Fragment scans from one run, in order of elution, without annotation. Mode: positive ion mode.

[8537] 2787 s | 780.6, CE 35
mass 317.2, y 28
mass 333.3, y 31
mass 500.5, y 60
mass 502.4, y 100
mass 518.6, y 25
mass 520.5, y 66
mass 597.7, y 11
mass 639.0, y 30
mass 721.3, y 46
mass 722.0, y 25
mass 732.9, y 35

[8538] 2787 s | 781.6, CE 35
mass 444.4, y 6
mass 455.3, y 21
mass 500.3, y 100
mass 501.3, y 83
mass 502.3, y 65
mass 503.2, y 42
mass 504.3, y 10
mass 518.1, y 59
mass 519.6, y 3
mass 520.6, y 54
mass 521.4, y 49
mass 598.3, y 14
mass 620.6, y 51
mass 626.5, y 18
mass 640.5, y 14
mass 721.4, y 28
mass 722.5, y 5

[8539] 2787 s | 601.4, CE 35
mass 203.1, y 7
mass 207.2, y 5
mass 209.2, y 9
mass 211.1, y 5
mass 213.5, y 6
mass 221.1, y 30
mass 269.3, y 4
mass 275.1, y 4
mass 301.3, y 4
mass 327.5, y 5
mass 367.3, y 9
mass 375.4, y 6
mass 377.4, y 5
mass 393.2, y 13
mass 399.3, y 4
mass 403.1, y 4
mass 421.4, y 11
mass 491.3, y 22
mass 509.3, y 23
mass 527.4, y 6
mass 565.4, y 8
mass 583.4, y 100

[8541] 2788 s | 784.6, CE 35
mass 502.3, y 100
mass 504.3, y 67
mass 520.5, y 52
mass 522.3, y 52
mass 528.6, y 7
mass 546.4, y 25
mass 643.4, y 52
mass 766.4, y 29

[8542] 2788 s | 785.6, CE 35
mass 443.5, y 4
mass 444.2, y 7
mass 445.0, y 4
mass 445.8, y 3
mass 502.3, y 100
mass 503.3, y 21
mass 504.4, y 87
mass 520.3, y 53
mass 521.5, y 10
mass 522.2, y 80
mass 523.3, y 31
mass 553.3, y 4
mass 567.7, y 11
mass 601.6, y 23
mass 643.5, y 20
mass 644.3, y 9
mass 742.5, y 4

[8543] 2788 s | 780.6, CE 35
mass 322.5, y 27
mass 444.4, y 13
mass 500.3, y 22
mass 502.4, y 88
mass 518.2, y 42
mass 520.1, y 100
mass 520.7, y 50
mass 597.0, y 82
mass 598.0, y 96
mass 697.7, y 34
mass 721.4, y 51

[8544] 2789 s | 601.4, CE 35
mass 203.3, y 3
mass 207.3, y 4
mass 209.2, y 6
mass 221.2, y 23
mass 223.2, y 4
mass 237.3, y 5
mass 286.2, y 4
mass 287.3, y 6
mass 300.3, y 6
mass 301.3, y 6
mass 375.4, y 4
mass 377.2, y 4
mass 385.3, y 4
mass 393.3, y 16
mass 421.4, y 6
mass 435.3, y 3
mass 491.4, y 22
mass 509.4, y 34
mass 527.3, y 5
mass 545.2, y 4
mass 565.4, y 16
mass 583.3, y 100

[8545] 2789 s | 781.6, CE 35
mass 441.4, y 20
mass 444.3, y 11
mass 453.1, y 6
mass 500.3, y 100
mass 501.6, y 36
mass 502.4, y 56
mass 503.4, y 90
mass 518.5, y 9
mass 519.4, y 23
mass 520.5, y 44
mass 521.2, y 12
mass 536.7, y 5
mass 553.4, y 32
mass 597.5, y 58
mass 598.6, y 17
mass 601.4, y 5
mass 605.3, y 13
mass 636.3, y 6
mass 641.6, y 6
mass 678.2, y 7
mass 712.8, y 22
mass 722.7, y 20

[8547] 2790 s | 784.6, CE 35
mass 502.3, y 100
mass 504.1, y 75
mass 520.2, y 37
mass 522.4, y 57

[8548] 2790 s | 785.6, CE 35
mass 267.1, y 9
mass 502.2, y 100
mass 503.8, y 61
mass 504.4, y 65
mass 505.5, y 13
mass 520.2, y 36
mass 521.3, y 20
mass 522.4, y 47
mass 523.1, y 5
mass 528.2, y 5
mass 601.3, y 15
mass 602.5, y 14
mass 686.7, y 4

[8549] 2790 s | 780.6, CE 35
mass 443.5, y 33
mass 500.5, y 99
mass 502.3, y 100
mass 520.4, y 36
mass 563.2, y 37
mass 597.5, y 43
mass 608.4, y 6
mass 630.6, y 10
mass 676.6, y 20
mass 706.4, y 54
mass 721.2, y 55

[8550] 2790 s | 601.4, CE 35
mass 203.3, y 6
mass 207.2, y 5
mass 221.3, y 23
mass 223.4, y 7
mass 225.3, y 5
mass 239.3, y 5
mass 249.4, y 5
mass 253.2, y 5
mass 285.0, y 8
mass 287.3, y 12
mass 301.2, y 8
mass 366.9, y 6
mass 393.4, y 18
mass 403.3, y 8
mass 409.4, y 5
mass 491.3, y 15
mass 495.5, y 6
mass 509.4, y 30
mass 527.5, y 5
mass 545.4, y 8
mass 565.4, y 32
mass 583.4, y 100

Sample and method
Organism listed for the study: Spinacia oleracea
Acquired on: LTQ-FT (Thermo Fisher Scientific)
Sample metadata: tissue: leaf; cultivar: Kanaji; organism: Spinacia oleracea
Study: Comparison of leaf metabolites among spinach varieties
